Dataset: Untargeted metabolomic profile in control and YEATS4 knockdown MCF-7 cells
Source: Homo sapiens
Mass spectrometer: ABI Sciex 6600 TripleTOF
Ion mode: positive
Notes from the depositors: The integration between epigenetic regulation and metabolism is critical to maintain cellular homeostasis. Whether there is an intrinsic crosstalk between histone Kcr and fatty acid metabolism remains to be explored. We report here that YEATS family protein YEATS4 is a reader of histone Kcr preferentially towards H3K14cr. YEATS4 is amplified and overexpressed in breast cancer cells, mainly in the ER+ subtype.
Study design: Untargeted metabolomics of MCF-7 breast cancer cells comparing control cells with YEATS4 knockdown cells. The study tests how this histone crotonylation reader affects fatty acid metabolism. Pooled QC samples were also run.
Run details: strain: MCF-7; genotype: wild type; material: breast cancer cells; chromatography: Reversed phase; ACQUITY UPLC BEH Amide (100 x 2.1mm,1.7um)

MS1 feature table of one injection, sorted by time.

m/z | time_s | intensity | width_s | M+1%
737.542 | 40 | 2.4e3 | 3 | -
730.537 | 40 | 2.1e3 | 3 | -
402.281 | 41 | 1.0e4 | 3 | -
175.092 | 41 | 9.9e3 | 4 | -
378.279 | 41 | 8.9e3 | 4 | -
353.061 | 41 | 6.2e3 | 2 | -
521.355 | 41 | 6.0e3 | 3 | -
423.377 | 41 | 3.7e3 | 3 | -
611.209 | 41 | 2.8e3 | 9 | -
457.289 | 41 | 2.5e3 | 4 | -
229.040 | 42 | 1.0e4 | 3 | -
644.518 | 42 | 8.9e3 | 2 | -
356.295 | 42 | 8.4e3 | 2 | -
664.490 | 42 | 6.8e3 | 3 | -
235.189 | 42 | 6.7e3 | 4 | -
265.013 | 42 | 6.1e3 | 7 | -
680.511 | 42 | 5.9e3 | 3 | -
172.138 | 42 | 5.3e3 | 3 | -
132.048 | 42 | 4.9e3 | 4 | -
157.080 | 42 | 4.8e3 | 3 | -
643.435 | 42 | 4.2e3 | 3 | -
308.304 | 42 | 3.9e3 | 4 | -
374.247 | 42 | 3.7e3 | 3 | -
653.577 | 42 | 3.1e3 | 3 | -
675.561 | 42 | 2.9e3 | 2 | -
238.188 | 42 | 2.8e3 | 2 | -
673.552 | 42 | 2.0e3 | 4 | -
447.363 | 42 | 1.8e3 | 10 | -
223.984 | 42 | 1.6e3 | 6 | -
758.254 | 42 | 1.4e3 | 5 | -
195.130 | 42 | 1.4e3 | 7 | -
403.189 | 42 | 1.1e4 | 3 | 30
183.097 | 42 | 6.8e3 | 3 | -
167.039 | 42 | 6.6e3 | 3 | -
156.142 | 42 | 4.8e3 | 3 | -
296.269 | 42 | 3.4e3 | 7 | -
615.402 | 42 | 3.1e3 | 3 | -
280.173 | 42 | 3.0e3 | 11 | -
371.328 | 42 | 2.9e3 | 12 | -
247.102 | 42 | 2.0e3 | 5 | -
515.433 | 42 | 1.9e3 | 5 | -
119.038 | 42 | 1.9e3 | 8 | -
268.114 | 42 | 1.7e3 | 5 | -
241.013 | 42 | 1.6e3 | 5 | -
205.093 | 43 | 1.1e4 | 14 | -
695.532 | 43 | 8.6e3 | 3 | -
283.128 | 43 | 8.0e3 | 3 | 19
221.173 | 43 | 6.6e3 | 2 | -
137.069 | 43 | 3.1e3 | 9 | -
391.299 | 43 | 3.0e3 | 11 | -
621.512 | 44 | 8.0e3 | 4 | -
797.564 | 44 | 5.8e3 | 4 | 48
191.088 | 44 | 5.6e3 | 2 | -
174.085 | 44 | 4.4e3 | 5 | -
417.353 | 44 | 3.6e3 | 4 | -
88.078 | 44 | 3.5e3 | 4 | -
647.529 | 44 | 3.1e3 | 3 | -
91.057 | 44 | 2.9e3 | 3 | -
708.517 | 44 | 1.9e3 | 3 | -
813.573 | 44 | 1.3e3 | 3 | -
597.512 | 44 | 1.4e4 | 4 | 43
589.542 | 44 | 1.2e4 | 3 | -
563.525 | 44 | 1.0e4 | 4 | -
771.547 | 44 | 1.0e4 | 4 | -
764.575 | 44 | 9.0e3 | 4 | -
310.213 | 44 | 5.5e3 | 7 | -
561.509 | 44 | 5.1e3 | 3 | -
749.562 | 44 | 4.5e3 | 2 | 51
747.548 | 44 | 4.4e3 | 4 | -
100.078 | 44 | 3.7e3 | 55 | -
571.493 | 44 | 3.6e3 | 2 | -
595.497 | 44 | 3.3e3 | 5 | -
108.058 | 45 | 1.0e4 | 2 | -
146.064 | 45 | 5.8e3 | 5 | -
738.558 | 45 | 4.2e3 | 2 | -
743.519 | 45 | 3.7e3 | 4 | -
736.544 | 45 | 2.9e3 | 3 | -
721.529 | 45 | 2.5e3 | 6 | -
151.054 | 45 | 1.8e3 | 8 | -
72.083 | 45 | 1.6e3 | 5 | -
104.074 | 46 | 1.2e4 | 2 | -
208.176 | 46 | 1.1e4 | 3 | -
81.047 | 46 | 4.0e3 | 3 | -
295.239 | 46 | 3.7e3 | 2 | -
419.332 | 46 | 2.0e3 | 7 | -
314.281 | 46 | 1.7e3 | 5 | -
319.240 | 46 | 1.3e3 | 6 | -
431.332 | 46 | 1.3e3 | 9 | -
134.085 | 47 | 1.1e4 | 2 | -
332.329 | 47 | 1.0e4 | 5 | -
116.074 | 47 | 8.5e3 | 3 | -
158.065 | 47 | 6.1e3 | 4 | -
84.047 | 47 | 5.5e3 | 3 | -
142.127 | 47 | 1.8e3 | 4 | -
220.115 | 47 | 1.8e3 | 5 | -
269.222 | 47 | 1.4e3 | 4 | -
882.637 | 48 | 8.4e3 | 4 | 51
90.058 | 48 | 2.0e3 | 3 | -
854.605 | 48 | 1.4e4 | 4 | 49
820.620 | 48 | 1.1e4 | 3 | -
822.633 | 48 | 8.9e3 | 4 | 58
819.602 | 48 | 6.9e3 | 3 | -
857.621 | 48 | 6.9e3 | 3 | -
858.637 | 48 | 6.7e3 | 4 | 41
848.653 | 48 | 6.7e3 | 3 | -
818.598 | 48 | 6.4e3 | 4 | -
909.659 | 48 | 5.7e3 | 3 | -
888.685 | 48 | 5.0e3 | 4 | 90
852.592 | 48 | 4.5e3 | 3 | 37
649.550 | 48 | 4.4e3 | 3 | -
911.673 | 48 | 4.3e3 | 4 | -
826.565 | 48 | 4.1e3 | 3 | -
650.556 | 48 | 3.9e3 | 2 | -
880.619 | 48 | 3.8e3 | 5 | 38
846.634 | 48 | 3.6e3 | 3 | -
938.698 | 48 | 2.9e3 | 4 | 70
914.704 | 48 | 2.4e3 | 4 | 51
916.719 | 48 | 1.6e3 | 4 | -
817.624 | 48 | 1.6e3 | 4 | -
309.168 | 48 | 1.6e3 | 4 | -
256.272 | 49 | 1.4e4 | 4 | -
802.569 | 49 | 1.1e4 | 3 | 69
362.341 | 49 | 9.9e3 | 3 | 20
712.518 | 49 | 4.6e3 | 4 | 37
776.553 | 49 | 4.2e3 | 3 | 72
913.687 | 49 | 3.6e3 | 4 | -
750.538 | 49 | 3.2e3 | 3 | -
936.684 | 49 | 3.0e3 | 3 | -
850.666 | 49 | 2.4e3 | 3 | -
612.208 | 49 | 2.2e3 | 48 | -
399.362 | 49 | 2.0e3 | 3 | -
102.935 | 49 | 2.0e3 | 3 | -
804.118 | 49 | 2.0e3 | 4 | -
840.596 | 49 | 2.0e3 | 4 | -
624.542 | 49 | 1.7e3 | 4 | -
742.569 | 50 | 6.7e3 | 5 | -
537.187 | 50 | 4.5e3 | 42 | -
878.609 | 50 | 4.2e3 | 5 | 71
717.549 | 50 | 4.2e3 | 4 | -
800.646 | 50 | 4.1e3 | 4 | -
371.332 | 50 | 2.3e3 | 25 | -
685.232 | 50 | 2.0e3 | 34 | -
827.584 | 50 | 1.7e3 | 4 | -
722.590 | 50 | 1.7e3 | 8 | -
749.616 | 50 | 2.9e3 | 6 | -
756.262 | 50 | 2.4e3 | 7 | -
89.072 | 50 | 1.9e3 | 2 | -
72.046 | 51 | 1.3e3 | 9 | -
265.122 | 51 | 2.2e3 | 8 | -
735.590 | 52 | 5.9e3 | 4 | -
105.047 | 53 | 4.1e3 | 5 | -
311.269 | 53 | 1.8e3 | 5 | -
298.286 | 53 | 1.6e3 | 3 | -
230.101 | 53 | 1.5e3 | 7 | -
539.185 | 53 | 1.3e3 | 42 | -
96.047 | 53 | 6.8e3 | 4 | 8
122.689 | 53 | 5.7e3 | 4 | -
106.032 | 53 | 4.8e3 | 5 | -
498.327 | 53 | 1.9e3 | 6 | 50
247.103 | 53 | 1.7e3 | 23 | -
329.018 | 54 | 2.2e3 | 18 | -
280.107 | 54 | 2.1e3 | 12 | -
158.159 | 54 | 1.4e3 | 8 | -
536.186 | 55 | 7.4e3 | 52 | -
538.185 | 55 | 2.9e3 | 44 | -
195.129 | 55 | 2.3e3 | 15 | -
663.480 | 55 | 2.2e3 | 39 | -
251.193 | 55 | 1.7e3 | 12 | -
146.064 | 55 | 1.7e3 | 36 | -
297.109 | 55 | 1.4e3 | 8 | -
302.280 | 55 | 1.4e3 | 8 | -
144.085 | 55 | 1.3e3 | 45 | -
108.058 | 56 | 6.5e3 | 18 | 8
169.139 | 56 | 2.8e3 | 17 | -
663.485 | 56 | 1.9e3 | 9 | -
355.077 | 57 | 1.4e3 | 6 | -
130.068 | 57 | 9.1e3 | 14 | -
310.214 | 57 | 2.2e3 | 13 | -
282.290 | 58 | 8.6e3 | 13 | 22
300.301 | 58 | 8.0e3 | 8 | 21
218.219 | 58 | 6.3e3 | 6 | -
79.023 | 58 | 2.7e3 | 8 | -
391.299 | 58 | 1.7e3 | 16 | -
206.096 | 58 | 1.4e3 | 16 | -
470.403 | 59 | 2.0e3 | 10 | -
763.624 | 59 | 1.8e3 | 18 | -
298.286 | 60 | 3.2e3 | 7 | 27
208.176 | 60 | 4.2e3 | 12 | 20
239.157 | 61 | 4.2e3 | 17 | 15
280.274 | 61 | 2.7e3 | 11 | 30
258.231 | 63 | 8.7e3 | 5 | 18
151.101 | 64 | 1.3e3 | 11 | -
254.257 | 64 | 1.8e3 | 8 | 20
211.105 | 65 | 1.4e3 | 5 | -
256.273 | 66 | 2.8e3 | 7 | 18
102.058 | 66 | 1.5e3 | 10 | -
243.096 | 66 | 1.5e3 | 7 | -
120.068 | 68 | 3.8e3 | 10 | -
273.448 | 68 | 2.4e3 | 7 | -
211.104 | 68 | 1.4e3 | 5 | -
